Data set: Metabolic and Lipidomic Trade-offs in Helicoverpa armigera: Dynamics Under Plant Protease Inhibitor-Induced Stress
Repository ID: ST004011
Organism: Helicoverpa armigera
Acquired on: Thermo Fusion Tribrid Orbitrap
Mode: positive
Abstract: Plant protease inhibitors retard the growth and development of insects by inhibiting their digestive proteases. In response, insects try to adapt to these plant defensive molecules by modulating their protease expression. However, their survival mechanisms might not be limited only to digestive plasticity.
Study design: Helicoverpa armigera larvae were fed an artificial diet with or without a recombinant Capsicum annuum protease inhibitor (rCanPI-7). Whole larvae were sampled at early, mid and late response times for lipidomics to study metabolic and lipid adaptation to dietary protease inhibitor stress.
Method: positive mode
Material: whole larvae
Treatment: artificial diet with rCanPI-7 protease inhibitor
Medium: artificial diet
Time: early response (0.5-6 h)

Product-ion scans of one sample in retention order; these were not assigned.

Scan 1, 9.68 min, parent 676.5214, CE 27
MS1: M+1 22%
| m/z | rel. int. |
|---|---|
| 184.0721 | 10 |
| 185.0753 | 2 |
| 186.0762 | 3 |
| 277.2139 | 2 |
| 337.2328 | 6 |
| 338.2363 | 6 |
| 393.2584 | 2 |
| 394.2625 | 3 |
| 613.4777 | 3 |
| 676.5158 | 100 |

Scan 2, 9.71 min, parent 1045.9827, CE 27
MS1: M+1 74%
| m/z | rel. int. |
|---|---|
| 256.2616 | 20 |
| 534.4821 | 100 |

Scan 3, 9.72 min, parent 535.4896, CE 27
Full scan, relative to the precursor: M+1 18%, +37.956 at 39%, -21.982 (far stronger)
| m/z | rel. int. |
|---|---|
| 148.8351 | 1 |
| 148.8453 | 1 |
| 256.2616 | 32 |
| 257.2650 | 33 |
| 284.2932 | 1 |
| 285.2963 | 1 |
| 535.4852 | 100 |

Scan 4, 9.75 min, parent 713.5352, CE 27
| m/z | rel. int. |
|---|---|
| 81.0690 | 3 |
| 95.0846 | 3 |
| 121.1005 | 4 |
| 430.2730 | 6 |
| 431.2756 | 5 |
| 571.4683 | 6 |
| 572.4716 | 88 |
| 598.4869 | 3 |
| 696.5045 | 6 |
| 713.5300 | 100 |

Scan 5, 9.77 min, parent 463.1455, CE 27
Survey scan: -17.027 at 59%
| m/z | rel. int. |
|---|---|
| 91.0569 | 12 |
| 149.0439 | 9 |
| 167.0544 | 10 |
| 225.0412 | 4 |
| 341.0147 | 6 |
| 342.0156 | 20 |
| 343.9945 | 3 |
| 359.0258 | 37 |
| 360.0262 | 100 |
| 430.0862 | 25 |

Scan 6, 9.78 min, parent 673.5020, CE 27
| m/z | rel. int. |
|---|---|
| 86.0960 | 2 |
| 184.0721 | 100 |
| 673.4979 | 11 |

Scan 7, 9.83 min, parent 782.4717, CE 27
| m/z | rel. int. |
|---|---|
| 86.0961 | 3 |
| 184.0725 | 100 |
| 185.0753 | 25 |
| 186.0764 | 9 |

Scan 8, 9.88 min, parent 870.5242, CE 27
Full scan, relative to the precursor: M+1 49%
| m/z | rel. int. |
|---|---|
| 86.0960 | 10 |
| 146.9809 | 31 |
| 597.4844 | 15 |
| 619.4658 | 100 |
| 743.4578 | 47 |
| 802.5308 | 47 |

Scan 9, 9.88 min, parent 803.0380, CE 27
| m/z | rel. int. |
|---|---|
| 86.0961 | 16 |
| 146.9810 | 58 |
| 184.0722 | 13 |
| 463.2193 | 3 |
| 597.4845 | 19 |
| 598.4881 | 4 |
| 619.4662 | 100 |
| 620.4695 | 25 |
| 743.4583 | 24 |
| 744.4617 | 7 |

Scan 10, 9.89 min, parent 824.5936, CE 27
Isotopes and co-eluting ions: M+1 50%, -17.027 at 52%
| m/z | rel. int. |
|---|---|
| 86.0961 | 3 |
| 184.0721 | 100 |
| 641.5066 | 7 |
| 765.4958 | 3 |
| 780.5484 | 7 |

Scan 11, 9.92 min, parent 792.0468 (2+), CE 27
| m/z | rel. int. |
|---|---|
| 86.0960 | 6 |
| 146.9809 | 10 |
| 184.0721 | 100 |
| 619.4658 | 29 |
| 620.4692 | 10 |
| 743.4575 | 16 |
| 744.4614 | 6 |
| 780.5488 | 8 |
| 802.5307 | 19 |
| 803.5338 | 9 |

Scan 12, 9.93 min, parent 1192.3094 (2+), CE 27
| m/z | rel. int. |
|---|---|
| 86.0959 | 11 |
| 146.9808 | 21 |
| 148.8459 | 4 |
| 597.4843 | 10 |
| 619.4659 | 85 |
| 620.4692 | 14 |
| 743.4578 | 67 |
| 744.4610 | 11 |
| 802.5305 | 100 |
| 803.5350 | 18 |

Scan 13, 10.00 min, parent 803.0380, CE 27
| m/z | rel. int. |
|---|---|
| 86.0960 | 15 |
| 146.9809 | 57 |
| 184.0721 | 14 |
| 463.2191 | 3 |
| 597.4841 | 18 |
| 598.4877 | 4 |
| 619.4658 | 100 |
| 620.4692 | 25 |
| 743.4579 | 24 |
| 744.4614 | 7 |

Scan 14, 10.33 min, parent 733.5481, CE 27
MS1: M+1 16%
| m/z | rel. int. |
|---|---|
| 86.0960 | 3 |
| 184.0721 | 100 |
| 185.0756 | 37 |
| 186.0764 | 27 |
| 187.0801 | 4 |
| 733.5458 | 3 |

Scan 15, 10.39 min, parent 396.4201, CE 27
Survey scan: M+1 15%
| m/z | rel. int. |
|---|---|
| 228.2305 | 1 |
| 396.4172 | 100 |

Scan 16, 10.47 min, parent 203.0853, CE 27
| m/z | rel. int. |
|---|---|
| 83.9606 | 17 |
| 85.6071 | 13 |
| 103.2793 | 13 |
| 113.3925 | 14 |
| 114.5275 | 14 |
| 142.8704 | 16 |
| 169.2926 | 14 |
| 173.4998 | 100 |

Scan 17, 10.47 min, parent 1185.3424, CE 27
| m/z | rel. int. |
|---|---|
| 86.0960 | 9 |
| 146.9809 | 14 |
| 184.0721 | 100 |
| 185.0756 | 6 |
| 621.4814 | 23 |
| 622.4845 | 14 |
| 745.4730 | 9 |
| 746.4762 | 6 |
| 804.5463 | 9 |
| 805.5491 | 7 |

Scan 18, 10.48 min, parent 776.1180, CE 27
| m/z | rel. int. |
|---|---|
| 86.0595 | 16 |
| 89.8622 | 7 |
| 184.0721 | 100 |
| 185.0750 | 7 |
| 227.0346 | 7 |
| 240.7454 | 7 |
| 383.4487 | 7 |
| 500.3195 | 7 |
| 515.1067 | 7 |
| 575.4996 | 23 |

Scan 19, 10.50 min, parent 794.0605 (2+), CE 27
| m/z | rel. int. |
|---|---|
| 86.0960 | 6 |
| 146.9809 | 11 |
| 184.0721 | 100 |
| 621.4815 | 27 |
| 622.4846 | 10 |
| 745.4731 | 16 |
| 746.4764 | 7 |
| 782.5648 | 10 |
| 804.5464 | 20 |
| 805.5499 | 9 |

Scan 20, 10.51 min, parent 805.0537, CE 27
| m/z | rel. int. |
|---|---|
| 86.0960 | 15 |
| 146.9809 | 57 |
| 184.0722 | 3 |
| 465.2348 | 5 |
| 599.4996 | 20 |
| 600.5033 | 4 |
| 621.4814 | 100 |
| 622.4847 | 22 |
| 745.4732 | 27 |
| 746.4764 | 7 |

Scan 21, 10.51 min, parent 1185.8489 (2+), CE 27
| m/z | rel. int. |
|---|---|
| 146.9809 | 12 |
| 184.0721 | 100 |
| 621.4813 | 19 |
| 622.4847 | 17 |
| 745.4730 | 13 |
| 746.4762 | 13 |
| 783.5679 | 11 |
| 804.5460 | 20 |
| 805.5492 | 19 |
| 806.5529 | 10 |

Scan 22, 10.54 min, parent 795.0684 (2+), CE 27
| m/z | rel. int. |
|---|---|
| 146.9808 | 11 |
| 184.0721 | 100 |
| 185.0756 | 13 |
| 621.4815 | 13 |
| 622.4844 | 19 |
| 623.4883 | 9 |
| 746.4761 | 11 |
| 783.5674 | 7 |
| 805.5495 | 13 |
| 806.5527 | 9 |

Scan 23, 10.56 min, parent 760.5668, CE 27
| m/z | rel. int. |
|---|---|
| 86.0957 | 4 |
| 95.0849 | 4 |
| 124.9985 | 2 |
| 184.0721 | 100 |
| 185.0757 | 37 |
| 186.0764 | 44 |
| 187.0796 | 10 |
| 575.4992 | 26 |
| 601.5121 | 8 |
| 760.5653 | 2 |

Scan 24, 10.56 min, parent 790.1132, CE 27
| m/z | rel. int. |
|---|---|
| 182.8004 | 6 |
| 184.0721 | 53 |
| 278.0279 | 6 |
| 334.8374 | 6 |
| 407.2380 | 7 |
| 407.2817 | 9 |
| 407.3120 | 8 |
| 537.9563 | 7 |
| 601.5145 | 100 |
| 753.0144 | 6 |

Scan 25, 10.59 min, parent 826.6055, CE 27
| m/z | rel. int. |
|---|---|
| 86.0958 | 2 |
| 184.0721 | 100 |
| 782.5643 | 7 |

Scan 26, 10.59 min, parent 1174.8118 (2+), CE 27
| m/z | rel. int. |
|---|---|
| 146.9807 | 12 |
| 173.5008 | 31 |
| 184.0721 | 100 |
| 621.4813 | 57 |
| 622.4862 | 11 |
| 745.4722 | 47 |
| 746.4779 | 17 |
| 782.5644 | 12 |
| 804.5461 | 97 |
| 805.5492 | 33 |

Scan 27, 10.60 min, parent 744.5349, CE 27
| m/z | rel. int. |
|---|---|
| 86.0960 | 2 |
| 184.0721 | 100 |

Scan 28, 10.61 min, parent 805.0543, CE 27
| m/z | rel. int. |
|---|---|
| 86.0960 | 15 |
| 146.9809 | 59 |
| 465.2346 | 5 |
| 599.4995 | 20 |
| 600.5030 | 4 |
| 621.4814 | 100 |
| 622.4846 | 22 |
| 745.4731 | 27 |
| 746.4766 | 7 |

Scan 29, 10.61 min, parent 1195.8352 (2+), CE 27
| m/z | rel. int. |
|---|---|
| 86.0959 | 12 |
| 146.9808 | 23 |
| 198.0873 | 3 |
| 599.5001 | 9 |
| 621.4811 | 83 |
| 622.4844 | 21 |
| 745.4727 | 65 |
| 746.4763 | 20 |
| 804.5461 | 100 |
| 805.5498 | 33 |

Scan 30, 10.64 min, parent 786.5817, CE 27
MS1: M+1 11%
| m/z | rel. int. |
|---|---|
| 86.0960 | 5 |
| 124.9991 | 2 |
| 184.0722 | 100 |
| 185.0756 | 46 |
| 186.0764 | 43 |
| 187.0798 | 10 |
| 601.5152 | 11 |
| 786.5767 | 3 |

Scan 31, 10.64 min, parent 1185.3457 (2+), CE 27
| m/z | rel. int. |
|---|---|
| 146.9808 | 10 |
| 184.0721 | 100 |
| 621.4812 | 21 |
| 622.4844 | 14 |
| 745.4728 | 17 |
| 746.4760 | 11 |
| 782.5643 | 13 |
| 783.5679 | 12 |
| 804.5461 | 27 |
| 805.5496 | 21 |

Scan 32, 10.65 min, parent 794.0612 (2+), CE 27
| m/z | rel. int. |
|---|---|
| 86.0960 | 6 |
| 146.9808 | 11 |
| 184.0721 | 100 |
| 621.4813 | 27 |
| 622.4846 | 10 |
| 745.4730 | 16 |
| 746.4763 | 6 |
| 782.5645 | 10 |
| 804.5462 | 20 |
| 805.5498 | 8 |

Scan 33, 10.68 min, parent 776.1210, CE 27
| m/z | rel. int. |
|---|---|
| 86.0959 | 6 |
| 146.9808 | 9 |
| 184.0721 | 100 |
| 185.0752 | 5 |
| 386.9908 | 6 |
| 407.2038 | 7 |
| 512.7404 | 5 |
| 590.5191 | 8 |
| 627.3315 | 5 |
| 703.1020 | 5 |

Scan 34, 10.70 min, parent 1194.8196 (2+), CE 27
| m/z | rel. int. |
|---|---|
| 563.2235 | 100 |
| 619.2858 | 54 |
| 675.3481 | 66 |
| 729.2854 | 93 |
| 731.4105 | 74 |
| 785.3480 | 42 |
| 787.4730 | 21 |
| 804.5464 | 20 |
| 841.4102 | 18 |
| 899.5974 | 16 |

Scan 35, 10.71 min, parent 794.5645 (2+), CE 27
| m/z | rel. int. |
|---|---|
| 146.9808 | 11 |
| 184.0721 | 100 |
| 185.0755 | 8 |
| 621.4813 | 18 |
| 622.4846 | 17 |
| 745.4732 | 11 |
| 746.4764 | 11 |
| 783.5675 | 7 |
| 804.5461 | 12 |
| 805.5497 | 14 |

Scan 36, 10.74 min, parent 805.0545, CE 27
| m/z | rel. int. |
|---|---|
| 86.0960 | 15 |
| 146.9809 | 59 |
| 465.2346 | 5 |
| 599.4997 | 20 |
| 600.5031 | 4 |
| 621.4814 | 100 |
| 622.4847 | 22 |
| 745.4732 | 26 |
| 746.4766 | 7 |

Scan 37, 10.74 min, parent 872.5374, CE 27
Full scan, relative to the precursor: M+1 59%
| m/z | rel. int. |
|---|---|
| 86.0959 | 11 |
| 146.9808 | 34 |
| 465.2339 | 3 |
| 599.4988 | 16 |
| 621.4810 | 100 |
| 745.4727 | 55 |
| 804.5457 | 55 |

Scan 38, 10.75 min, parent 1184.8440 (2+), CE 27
| m/z | rel. int. |
|---|---|
| 86.0959 | 8 |
| 146.9808 | 12 |
| 184.0720 | 100 |
| 621.4811 | 31 |
| 622.4843 | 9 |
| 745.4727 | 23 |
| 782.5640 | 19 |
| 783.5674 | 8 |
| 804.5458 | 36 |
| 805.5494 | 15 |

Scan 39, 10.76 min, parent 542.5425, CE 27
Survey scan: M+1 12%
| m/z | rel. int. |
|---|---|
| 256.2618 | 4 |
| 257.2652 | 6 |
| 284.2648 | 6 |
| 284.2930 | 4 |
| 285.2682 | 4 |
| 285.2961 | 8 |
| 286.2994 | 4 |
| 312.2958 | 5 |
| 313.2988 | 3 |
| 542.5382 | 100 |

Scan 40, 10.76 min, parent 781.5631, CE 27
| m/z | rel. int. |
|---|---|
| 86.0960 | 3 |
| 184.0721 | 100 |
| 185.0755 | 6 |

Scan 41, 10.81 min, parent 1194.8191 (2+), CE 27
| m/z | rel. int. |
|---|---|
| 563.2238 | 100 |
| 619.2860 | 54 |
| 621.4811 | 20 |
| 675.3482 | 69 |
| 729.2856 | 93 |
| 731.4106 | 73 |
| 785.3481 | 40 |
| 787.4733 | 19 |
| 804.5462 | 28 |
| 841.4097 | 19 |

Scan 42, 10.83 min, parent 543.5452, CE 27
| m/z | rel. int. |
|---|---|
| 256.2617 | 4 |
| 257.2651 | 8 |
| 258.2683 | 7 |
| 285.2681 | 2 |
| 285.2959 | 3 |
| 286.2992 | 2 |
| 312.2956 | 4 |
| 313.2986 | 7 |
| 314.3015 | 4 |
| 543.5410 | 100 |

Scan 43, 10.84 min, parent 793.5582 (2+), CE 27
| m/z | rel. int. |
|---|---|
| 146.9808 | 15 |
| 184.0721 | 100 |
| 604.5340 | 39 |
| 610.4847 | 13 |
| 621.4813 | 30 |
| 734.4768 | 10 |
| 745.4730 | 20 |
| 782.5647 | 11 |
| 793.5493 | 12 |
| 804.5463 | 23 |

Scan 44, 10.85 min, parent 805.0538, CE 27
| m/z | rel. int. |
|---|---|
| 86.0960 | 15 |
| 146.9809 | 58 |
| 465.2347 | 5 |
| 599.4997 | 20 |
| 600.5034 | 4 |
| 621.4816 | 100 |
| 622.4848 | 22 |
| 745.4733 | 27 |
| 746.4768 | 7 |

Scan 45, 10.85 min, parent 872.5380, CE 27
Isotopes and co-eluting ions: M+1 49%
| m/z | rel. int. |
|---|---|
| 86.0959 | 11 |
| 146.9808 | 34 |
| 465.2336 | 3 |
| 599.4996 | 17 |
| 621.4810 | 100 |
| 745.4728 | 50 |
| 804.5455 | 53 |

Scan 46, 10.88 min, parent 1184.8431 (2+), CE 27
| m/z | rel. int. |
|---|---|
| 146.9807 | 11 |
| 173.4956 | 14 |
| 173.5052 | 10 |
| 184.0721 | 100 |
| 621.4810 | 27 |
| 622.4850 | 10 |
| 745.4703 | 22 |
| 782.5637 | 16 |
| 804.5460 | 30 |
| 805.5494 | 12 |

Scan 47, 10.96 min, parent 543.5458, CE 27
| m/z | rel. int. |
|---|---|
| 256.2615 | 4 |
| 257.2650 | 8 |
| 258.2682 | 7 |
| 259.2707 | 2 |
| 285.2961 | 2 |
| 286.2991 | 2 |
| 312.2957 | 5 |
| 313.2986 | 8 |
| 314.3012 | 4 |
| 543.5408 | 100 |

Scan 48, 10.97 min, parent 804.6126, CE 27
| m/z | rel. int. |
|---|---|
| 86.0960 | 15 |
| 95.0850 | 2 |
| 146.9808 | 52 |
| 184.0720 | 30 |
| 197.0795 | 30 |
| 465.2345 | 4 |
| 599.4991 | 21 |
| 604.5353 | 2 |
| 621.4811 | 100 |
| 745.4727 | 26 |

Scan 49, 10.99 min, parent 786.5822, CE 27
| m/z | rel. int. |
|---|---|
| 86.0596 | 3 |
| 86.0960 | 4 |
| 124.9991 | 3 |
| 184.0721 | 100 |
| 185.0756 | 35 |
| 186.0764 | 34 |
| 187.0798 | 8 |
| 601.5147 | 18 |
| 603.5303 | 3 |
| 786.5768 | 3 |

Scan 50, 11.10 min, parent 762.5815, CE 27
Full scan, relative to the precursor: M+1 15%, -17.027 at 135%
| m/z | rel. int. |
|---|---|
| 86.0960 | 4 |
| 124.9991 | 2 |
| 184.0721 | 100 |
| 185.0756 | 42 |
| 186.0764 | 44 |
| 187.0798 | 11 |
| 577.5153 | 2 |
| 762.5748 | 3 |

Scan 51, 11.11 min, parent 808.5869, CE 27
| m/z | rel. int. |
|---|---|
| 86.0960 | 7 |
| 146.9808 | 19 |
| 184.0721 | 100 |
| 603.5216 | 6 |
| 623.4968 | 3 |
| 624.5003 | 6 |
| 625.5035 | 25 |
| 749.4952 | 9 |

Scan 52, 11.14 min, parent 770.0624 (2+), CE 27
| m/z | rel. int. |
|---|---|
| 146.9807 | 5 |
| 184.0721 | 100 |
| 597.4813 | 9 |
| 598.4847 | 3 |
| 628.5338 | 31 |
| 629.5372 | 3 |
| 721.4731 | 7 |
| 758.5646 | 4 |
| 780.5463 | 9 |
| 781.5495 | 4 |

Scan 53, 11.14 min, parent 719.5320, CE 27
| m/z | rel. int. |
|---|---|
| 81.0695 | 4 |
| 95.0851 | 5 |
| 109.1005 | 4 |
| 184.0721 | 60 |
| 185.0756 | 4 |
| 264.2387 | 3 |
| 576.5029 | 29 |
| 577.5061 | 21 |
| 578.5092 | 100 |
| 604.5349 | 5 |

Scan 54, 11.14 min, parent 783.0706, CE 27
| m/z | rel. int. |
|---|---|
| 86.0960 | 4 |
| 184.0722 | 100 |
| 185.0754 | 2 |

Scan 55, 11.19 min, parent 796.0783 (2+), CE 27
| m/z | rel. int. |
|---|---|
| 86.0960 | 6 |
| 146.9808 | 11 |
| 184.0721 | 100 |
| 623.4969 | 23 |
| 624.5004 | 8 |
| 747.4891 | 16 |
| 748.4919 | 6 |
| 784.5801 | 9 |
| 806.5618 | 20 |
| 807.5650 | 9 |

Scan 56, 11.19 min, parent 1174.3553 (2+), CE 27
| m/z | rel. int. |
|---|---|
| 86.0960 | 7 |
| 146.9809 | 10 |
| 184.0720 | 100 |
| 597.4810 | 9 |
| 623.4973 | 15 |
| 721.4728 | 10 |
| 747.4885 | 14 |
| 780.5457 | 15 |
| 784.5801 | 15 |
| 806.5613 | 28 |

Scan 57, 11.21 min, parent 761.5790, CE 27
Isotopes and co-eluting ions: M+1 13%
| m/z | rel. int. |
|---|---|
| 86.0960 | 3 |
| 184.0723 | 100 |
| 185.0756 | 35 |
| 186.0764 | 26 |
| 187.0799 | 3 |
| 761.5739 | 3 |

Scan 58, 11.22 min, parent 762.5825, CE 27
| m/z | rel. int. |
|---|---|
| 86.0960 | 3 |
| 124.9992 | 2 |
| 184.0721 | 100 |
| 185.0756 | 44 |
| 186.0764 | 47 |
| 187.0798 | 11 |
| 762.5746 | 3 |

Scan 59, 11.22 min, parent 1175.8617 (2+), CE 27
| m/z | rel. int. |
|---|---|
| 146.9808 | 12 |
| 173.5007 | 12 |
| 184.0720 | 100 |
| 185.0755 | 9 |
| 623.4969 | 10 |
| 624.5006 | 11 |
| 747.4877 | 10 |
| 785.5827 | 8 |
| 806.5608 | 14 |
| 807.5646 | 14 |

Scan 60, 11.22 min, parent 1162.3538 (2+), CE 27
| m/z | rel. int. |
|---|---|
| 146.9808 | 10 |
| 184.0721 | 100 |
| 597.4816 | 13 |
| 721.4736 | 13 |
| 722.4769 | 7 |
| 758.5643 | 12 |
| 780.5468 | 22 |
| 781.5479 | 13 |
| 806.5629 | 11 |
| 807.5654 | 7 |

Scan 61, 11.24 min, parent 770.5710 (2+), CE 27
| m/z | rel. int. |
|---|---|
| 86.0960 | 2 |
| 184.0720 | 100 |
| 597.4813 | 2 |
| 598.4841 | 2 |
| 629.5370 | 6 |
| 722.4761 | 2 |
| 770.5641 | 9 |
| 780.5452 | 2 |
| 781.5488 | 3 |

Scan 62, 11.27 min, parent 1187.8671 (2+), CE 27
| m/z | rel. int. |
|---|---|
| 86.0960 | 7 |
| 146.9808 | 10 |
| 184.0720 | 100 |
| 623.4965 | 23 |
| 624.4998 | 8 |
| 747.4885 | 19 |
| 748.4927 | 8 |
| 784.5797 | 18 |
| 806.5616 | 33 |
| 807.5653 | 15 |

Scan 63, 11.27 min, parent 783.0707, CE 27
| m/z | rel. int. |
|---|---|
| 86.0961 | 3 |
| 184.0722 | 100 |
| 185.0754 | 2 |

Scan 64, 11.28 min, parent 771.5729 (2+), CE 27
| m/z | rel. int. |
|---|---|
| 173.5000 | 3 |
| 184.0721 | 100 |
| 185.0756 | 11 |
| 630.5405 | 2 |
| 771.5674 | 12 |

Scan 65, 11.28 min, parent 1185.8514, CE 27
| m/z | rel. int. |
|---|---|
| 86.0960 | 40 |
| 146.9808 | 86 |
| 597.4808 | 57 |
| 601.5139 | 27 |
| 623.4969 | 100 |
| 624.4988 | 28 |
| 721.4724 | 27 |
| 747.4886 | 51 |
| 780.5463 | 31 |
| 806.5613 | 51 |

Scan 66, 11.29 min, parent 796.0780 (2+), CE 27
| m/z | rel. int. |
|---|---|
| 86.0960 | 5 |
| 146.9808 | 11 |
| 184.0721 | 100 |
| 623.4969 | 24 |
| 624.5004 | 9 |
| 747.4887 | 15 |
| 748.4925 | 6 |
| 784.5799 | 9 |
| 806.5616 | 20 |
| 807.5655 | 9 |

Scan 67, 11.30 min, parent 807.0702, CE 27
| m/z | rel. int. |
|---|---|
| 86.0960 | 16 |
| 146.9808 | 67 |
| 465.2346 | 3 |
| 467.2498 | 2 |
| 601.5150 | 24 |
| 602.5184 | 5 |
| 623.4968 | 100 |
| 624.5002 | 21 |
| 747.4887 | 29 |
| 748.4922 | 7 |

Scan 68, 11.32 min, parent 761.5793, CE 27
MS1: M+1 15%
| m/z | rel. int. |
|---|---|
| 86.0960 | 3 |
| 184.0722 | 100 |
| 185.0756 | 35 |
| 186.0764 | 26 |
| 187.0798 | 4 |
| 761.5739 | 3 |

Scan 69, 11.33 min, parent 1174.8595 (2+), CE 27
| m/z | rel. int. |
|---|---|
| 146.9808 | 11 |
| 184.0720 | 100 |
| 597.4814 | 8 |
| 623.4968 | 18 |
| 721.4731 | 7 |
| 747.4880 | 14 |
| 780.5459 | 14 |
| 784.5803 | 12 |
| 806.5614 | 23 |
| 807.5649 | 10 |

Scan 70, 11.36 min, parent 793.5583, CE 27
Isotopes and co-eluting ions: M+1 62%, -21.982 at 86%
| m/z | rel. int. |
|---|---|
| 86.0960 | 24 |
| 146.9808 | 100 |
| 219.1727 | 13 |
| 575.4998 | 19 |
| 597.4812 | 63 |
| 601.5162 | 15 |
| 623.4966 | 67 |
| 721.4729 | 24 |
| 747.4890 | 26 |
| 780.5458 | 21 |

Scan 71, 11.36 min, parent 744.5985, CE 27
| m/z | rel. int. |
|---|---|
| 81.0695 | 3 |
| 95.0851 | 5 |
| 109.1006 | 3 |
| 184.0721 | 39 |
| 208.2045 | 11 |
| 236.2357 | 8 |
| 546.5208 | 7 |
| 601.5152 | 9 |
| 602.5185 | 12 |
| 603.5216 | 100 |

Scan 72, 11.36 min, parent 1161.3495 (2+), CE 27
| m/z | rel. int. |
|---|---|
| 146.9809 | 11 |
| 184.0721 | 100 |
| 597.4814 | 15 |
| 623.4966 | 11 |
| 721.4710 | 17 |
| 747.4873 | 12 |
| 758.5647 | 13 |
| 780.5454 | 30 |
| 784.5819 | 10 |
| 806.5638 | 17 |

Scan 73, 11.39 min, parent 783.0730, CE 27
| m/z | rel. int. |
|---|---|
| 86.0960 | 3 |
| 184.0722 | 100 |
| 185.0754 | 2 |

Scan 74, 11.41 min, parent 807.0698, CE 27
| m/z | rel. int. |
|---|---|
| 86.0960 | 15 |
| 146.9808 | 66 |
| 465.2341 | 3 |
| 467.2501 | 2 |
| 601.5151 | 23 |
| 602.5186 | 5 |
| 623.4969 | 100 |
| 624.5003 | 22 |
| 747.4888 | 31 |
| 748.4922 | 7 |

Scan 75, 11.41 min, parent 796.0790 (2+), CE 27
| m/z | rel. int. |
|---|---|
| 86.0960 | 6 |
| 146.9808 | 11 |
| 184.0721 | 100 |
| 623.4968 | 21 |
| 624.5004 | 7 |
| 747.4886 | 14 |
| 748.4921 | 6 |
| 784.5799 | 8 |
| 806.5615 | 19 |
| 807.5649 | 8 |

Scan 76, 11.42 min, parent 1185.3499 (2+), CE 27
| m/z | rel. int. |
|---|---|
| 146.9808 | 28 |
| 173.4972 | 18 |
| 337.2712 | 56 |
| 597.4823 | 82 |
| 623.4963 | 53 |
| 721.4736 | 24 |
| 747.4895 | 51 |
| 780.5471 | 45 |
| 806.5616 | 100 |
| 807.5651 | 20 |

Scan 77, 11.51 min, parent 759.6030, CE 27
| m/z | rel. int. |
|---|---|
| 86.0961 | 3 |
| 184.0723 | 100 |
| 185.0754 | 13 |

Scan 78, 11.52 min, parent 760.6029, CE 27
| m/z | rel. int. |
|---|---|
| 86.0960 | 3 |
| 184.0723 | 100 |
| 185.0754 | 24 |
| 186.0763 | 9 |

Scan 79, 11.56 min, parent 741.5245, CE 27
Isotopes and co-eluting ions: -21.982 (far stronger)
| m/z | rel. int. |
|---|---|
| 120.9653 | 31 |
| 164.0072 | 81 |
| 184.0720 | 27 |
| 558.5109 | 10 |
| 578.5187 | 48 |
| 599.4972 | 6 |
| 600.5002 | 100 |
| 601.5162 | 11 |
| 682.5023 | 8 |
| 698.4760 | 28 |

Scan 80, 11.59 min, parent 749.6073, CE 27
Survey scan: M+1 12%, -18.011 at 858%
| m/z | rel. int. |
|---|---|
| 86.0959 | 3 |
| 164.0073 | 2 |
| 184.0720 | 100 |
| 185.0755 | 20 |
| 186.0763 | 8 |
| 706.4819 | 2 |

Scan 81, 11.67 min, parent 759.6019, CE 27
| m/z | rel. int. |
|---|---|
| 86.0960 | 3 |
| 184.0723 | 100 |
| 185.0753 | 12 |

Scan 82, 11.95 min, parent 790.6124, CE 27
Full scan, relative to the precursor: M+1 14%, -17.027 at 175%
| m/z | rel. int. |
|---|---|
| 86.0960 | 4 |
| 124.9990 | 2 |
| 184.0720 | 100 |
| 185.0755 | 41 |
| 186.0763 | 41 |
| 187.0797 | 9 |
| 605.5445 | 5 |
| 790.6071 | 4 |

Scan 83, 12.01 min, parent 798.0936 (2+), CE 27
| m/z | rel. int. |
|---|---|
| 146.9808 | 8 |
| 184.0720 | 100 |
| 185.0754 | 4 |
| 625.5125 | 14 |
| 626.5160 | 5 |
| 749.5040 | 10 |
| 750.5075 | 5 |
| 786.5955 | 6 |
| 808.5773 | 14 |
| 809.5805 | 5 |

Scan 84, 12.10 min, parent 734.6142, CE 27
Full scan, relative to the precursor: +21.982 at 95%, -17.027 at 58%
| m/z | rel. int. |
|---|---|
| 86.0960 | 3 |
| 184.0721 | 100 |
| 185.0755 | 15 |
| 186.0763 | 9 |

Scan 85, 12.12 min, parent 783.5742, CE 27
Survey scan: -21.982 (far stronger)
| m/z | rel. int. |
|---|---|
| 86.0960 | 6 |
| 146.9808 | 11 |
| 184.0721 | 100 |
| 185.0755 | 13 |
| 578.5186 | 4 |
| 600.4982 | 12 |
| 724.4905 | 5 |
| 783.5641 | 5 |

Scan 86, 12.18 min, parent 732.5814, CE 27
| m/z | rel. int. |
|---|---|
| 86.0960 | 3 |
| 184.0722 | 100 |
| 185.0754 | 14 |

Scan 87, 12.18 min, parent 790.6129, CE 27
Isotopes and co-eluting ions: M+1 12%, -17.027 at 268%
| m/z | rel. int. |
|---|---|
| 86.0960 | 4 |
| 124.9990 | 2 |
| 184.0720 | 100 |
| 185.0755 | 45 |
| 186.0763 | 43 |
| 187.0798 | 10 |
| 605.5455 | 5 |
| 790.6102 | 3 |

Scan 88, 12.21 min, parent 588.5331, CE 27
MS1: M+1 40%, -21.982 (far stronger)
| m/z | rel. int. |
|---|---|
| 588.5284 | 100 |
| 588.6394 | 1 |

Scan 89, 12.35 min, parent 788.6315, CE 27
| m/z | rel. int. |
|---|---|
| 86.0960 | 3 |
| 184.0723 | 100 |
| 185.0755 | 22 |
| 186.0763 | 8 |

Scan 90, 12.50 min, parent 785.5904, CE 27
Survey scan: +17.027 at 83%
| m/z | rel. int. |
|---|---|
| 86.0960 | 3 |
| 184.0720 | 100 |
| 185.0755 | 12 |

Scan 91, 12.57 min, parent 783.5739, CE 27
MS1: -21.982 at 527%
| m/z | rel. int. |
|---|---|
| 86.0960 | 4 |
| 95.0850 | 3 |
| 109.1006 | 3 |
| 121.1005 | 3 |
| 146.9808 | 4 |
| 147.1159 | 3 |
| 184.0721 | 100 |
| 185.0756 | 12 |
| 600.4992 | 5 |
| 783.5645 | 3 |

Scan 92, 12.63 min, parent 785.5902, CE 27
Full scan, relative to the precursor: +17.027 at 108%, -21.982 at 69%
| m/z | rel. int. |
|---|---|
| 86.0960 | 4 |
| 184.0720 | 100 |
| 185.0755 | 11 |
| 785.5809 | 2 |

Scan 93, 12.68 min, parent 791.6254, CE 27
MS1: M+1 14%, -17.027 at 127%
| m/z | rel. int. |
|---|---|
| 86.0960 | 3 |
| 184.0722 | 100 |
| 185.0756 | 31 |
| 186.0764 | 22 |
| 187.0798 | 3 |
| 791.6201 | 3 |

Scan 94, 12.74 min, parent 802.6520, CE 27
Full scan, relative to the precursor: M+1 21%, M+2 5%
| m/z | rel. int. |
|---|---|
| 86.0960 | 3 |
| 184.0721 | 100 |
| 185.0755 | 14 |

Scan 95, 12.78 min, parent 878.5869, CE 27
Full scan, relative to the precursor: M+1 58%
| m/z | rel. int. |
|---|---|
| 86.0960 | 13 |
| 90.0643 | 3 |
| 146.9808 | 54 |
| 467.2484 | 4 |
| 547.4695 | 4 |
| 549.4834 | 2 |
| 605.5460 | 26 |
| 627.5280 | 100 |
| 751.5196 | 82 |
| 810.5929 | 99 |

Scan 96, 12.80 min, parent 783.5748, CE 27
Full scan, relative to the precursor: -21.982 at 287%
| m/z | rel. int. |
|---|---|
| 86.0960 | 7 |
| 146.9809 | 7 |
| 184.0721 | 100 |
| 185.0756 | 12 |
| 598.5488 | 2 |
| 599.5513 | 5 |
| 600.5014 | 5 |
| 600.5576 | 15 |
| 724.5498 | 14 |
| 783.5655 | 2 |

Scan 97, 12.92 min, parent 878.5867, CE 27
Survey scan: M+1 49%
| m/z | rel. int. |
|---|---|
| 86.0954 | 12 |
| 146.9807 | 54 |
| 277.2141 | 10 |
| 549.4835 | 23 |
| 605.4736 | 6 |
| 605.5456 | 22 |
| 627.5277 | 100 |
| 633.5040 | 11 |
| 751.5196 | 68 |
| 810.5928 | 95 |

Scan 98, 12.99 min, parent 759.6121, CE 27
| m/z | rel. int. |
|---|---|
| 86.0960 | 3 |
| 184.0722 | 100 |

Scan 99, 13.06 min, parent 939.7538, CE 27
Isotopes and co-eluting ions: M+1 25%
| m/z | rel. int. |
|---|---|
| 337.2327 | 5 |
| 338.2361 | 4 |
| 339.2398 | 1 |
| 655.4892 | 1 |
| 656.4903 | 3 |
| 657.4950 | 6 |
| 658.5060 | 4 |
| 659.5099 | 6 |
| 803.5687 | 1 |
| 939.7476 | 100 |

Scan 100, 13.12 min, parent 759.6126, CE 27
| m/z | rel. int. |
|---|---|
| 86.0960 | 3 |
| 184.0721 | 100 |

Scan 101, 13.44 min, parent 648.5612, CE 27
| m/z | rel. int. |
|---|---|
| 147.1160 | 11 |
| 291.1125 | 10 |
| 347.1747 | 24 |
| 348.1782 | 23 |
| 385.2265 | 9 |
| 386.2302 | 12 |
| 441.2890 | 51 |
| 442.2923 | 100 |
| 592.3961 | 34 |

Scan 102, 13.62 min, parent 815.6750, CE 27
| m/z | rel. int. |
|---|---|
| 86.0959 | 3 |
| 184.0720 | 100 |
| 185.0755 | 11 |
| 197.0794 | 21 |
| 198.0828 | 5 |

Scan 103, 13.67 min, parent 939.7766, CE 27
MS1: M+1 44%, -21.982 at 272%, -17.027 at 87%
| m/z | rel. int. |
|---|---|
| 81.0694 | 8 |
| 277.2145 | 11 |
| 294.2562 | 8 |
| 335.2166 | 59 |
| 337.2325 | 60 |
| 406.8462 | 7 |
| 406.8807 | 7 |
| 406.9243 | 9 |
| 655.4866 | 69 |
| 657.5020 | 100 |

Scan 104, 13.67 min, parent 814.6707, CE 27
| m/z | rel. int. |
|---|---|
| 86.0960 | 3 |
| 184.0721 | 100 |
| 197.0795 | 18 |
| 517.4213 | 3 |

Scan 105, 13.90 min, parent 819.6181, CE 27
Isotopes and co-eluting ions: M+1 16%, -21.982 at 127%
| m/z | rel. int. |
|---|---|
| 86.0960 | 1 |
| 91.0666 | 3 |
| 91.0702 | 1 |
| 184.0721 | 32 |
| 185.0757 | 8 |
| 186.0762 | 6 |
| 187.0799 | 1 |
| 819.6110 | 100 |

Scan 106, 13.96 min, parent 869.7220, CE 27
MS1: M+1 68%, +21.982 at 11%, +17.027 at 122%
| m/z | rel. int. |
|---|---|
| 184.0720 | 19 |
| 185.0754 | 2 |
| 293.2070 | 2 |
| 319.2220 | 4 |
| 321.2376 | 5 |
| 571.4674 | 1 |
| 587.4608 | 4 |
| 613.4762 | 7 |
| 641.5071 | 4 |
| 869.7138 | 100 |

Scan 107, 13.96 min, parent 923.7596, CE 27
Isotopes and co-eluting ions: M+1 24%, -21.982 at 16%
| m/z | rel. int. |
|---|---|
| 319.2221 | 2 |
| 321.2379 | 4 |
| 322.2411 | 3 |
| 625.5042 | 1 |
| 639.4898 | 2 |
| 640.4944 | 4 |
| 641.5009 | 7 |
| 642.5101 | 3 |
| 643.5139 | 4 |
| 923.7527 | 100 |

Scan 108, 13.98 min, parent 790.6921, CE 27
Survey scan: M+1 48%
| m/z | rel. int. |
|---|---|
| 95.0850 | 7 |
| 184.0720 | 100 |
| 185.0755 | 7 |
| 491.4060 | 10 |
| 493.4214 | 35 |
| 519.4372 | 12 |
| 545.4525 | 14 |
| 547.4683 | 11 |
| 573.4836 | 10 |
| 601.5146 | 9 |

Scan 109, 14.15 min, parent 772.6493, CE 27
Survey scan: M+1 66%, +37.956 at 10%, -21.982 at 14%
| m/z | rel. int. |
|---|---|
| 86.0959 | 2 |
| 89.0051 | 9 |
| 115.0206 | 35 |
| 143.0152 | 100 |
| 148.8472 | 2 |
| 161.0257 | 5 |
| 184.0721 | 57 |
| 413.3059 | 7 |

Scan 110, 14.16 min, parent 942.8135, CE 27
| m/z | rel. int. |
|---|---|
| 81.0695 | 27 |
| 95.0851 | 32 |
| 109.1006 | 21 |
| 261.2196 | 21 |
| 279.2298 | 27 |
| 615.4938 | 63 |
| 629.5461 | 100 |
| 643.5262 | 19 |
| 645.5408 | 65 |
| 874.6909 | 18 |

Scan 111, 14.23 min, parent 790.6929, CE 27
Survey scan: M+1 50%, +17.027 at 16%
| m/z | rel. int. |
|---|---|
| 95.0851 | 5 |
| 184.0721 | 100 |
| 185.0756 | 8 |
| 491.4058 | 6 |
| 493.4218 | 18 |
| 517.4216 | 7 |
| 519.4375 | 9 |
| 545.4523 | 10 |
| 547.4681 | 14 |
| 577.5153 | 14 |

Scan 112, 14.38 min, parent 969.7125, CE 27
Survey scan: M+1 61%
| m/z | rel. int. |
|---|---|
| 599.4984 | 8 |
| 621.4811 | 21 |
| 901.7194 | 100 |

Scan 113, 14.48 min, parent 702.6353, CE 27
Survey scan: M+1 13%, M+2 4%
| m/z | rel. int. |
|---|---|
| 89.0052 | 17 |
| 91.0009 | 8 |
| 115.0206 | 32 |
| 116.0240 | 8 |
| 117.0164 | 16 |
| 143.0154 | 100 |
| 144.0188 | 30 |
| 145.0111 | 54 |
| 161.0257 | 8 |
| 415.3059 | 6 |

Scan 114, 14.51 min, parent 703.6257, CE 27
| m/z | rel. int. |
|---|---|
| 89.0051 | 14 |
| 91.0009 | 16 |
| 115.0206 | 22 |
| 116.0239 | 7 |
| 117.0163 | 30 |
| 143.0152 | 65 |
| 144.0188 | 30 |
| 145.0110 | 100 |
| 146.0143 | 17 |
| 163.0215 | 8 |

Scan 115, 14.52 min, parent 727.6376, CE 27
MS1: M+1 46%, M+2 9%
| m/z | rel. int. |
|---|---|
| 125.9456 | 48 |
| 143.1432 | 59 |
| 178.1132 | 54 |
| 239.2176 | 50 |
| 318.6678 | 56 |
| 399.0414 | 55 |
| 653.6375 | 56 |
| 692.6590 | 100 |
| 708.6315 | 73 |

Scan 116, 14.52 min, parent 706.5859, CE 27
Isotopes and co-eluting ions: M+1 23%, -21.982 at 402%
| m/z | rel. int. |
|---|---|
| 706.4366 | 1 |
| 706.4647 | 1 |
| 706.5810 | 100 |
| 706.6960 | 1 |
| 706.7254 | 1 |

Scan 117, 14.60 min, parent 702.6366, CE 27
| m/z | rel. int. |
|---|---|
| 89.0051 | 18 |
| 91.0009 | 8 |
| 115.0206 | 32 |
| 116.0239 | 8 |
| 117.0164 | 16 |
| 143.0153 | 100 |
| 144.0188 | 32 |
| 145.0110 | 54 |
| 161.0257 | 8 |
| 415.3044 | 6 |

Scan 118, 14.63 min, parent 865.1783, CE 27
| m/z | rel. int. |
|---|---|
| 95.0849 | 6 |
| 97.1004 | 3 |
| 109.1003 | 5 |
| 123.1160 | 3 |
| 265.2502 | 5 |
| 551.4983 | 8 |
| 577.5153 | 100 |
| 578.5187 | 9 |
| 579.5284 | 4 |
| 591.4911 | 7 |
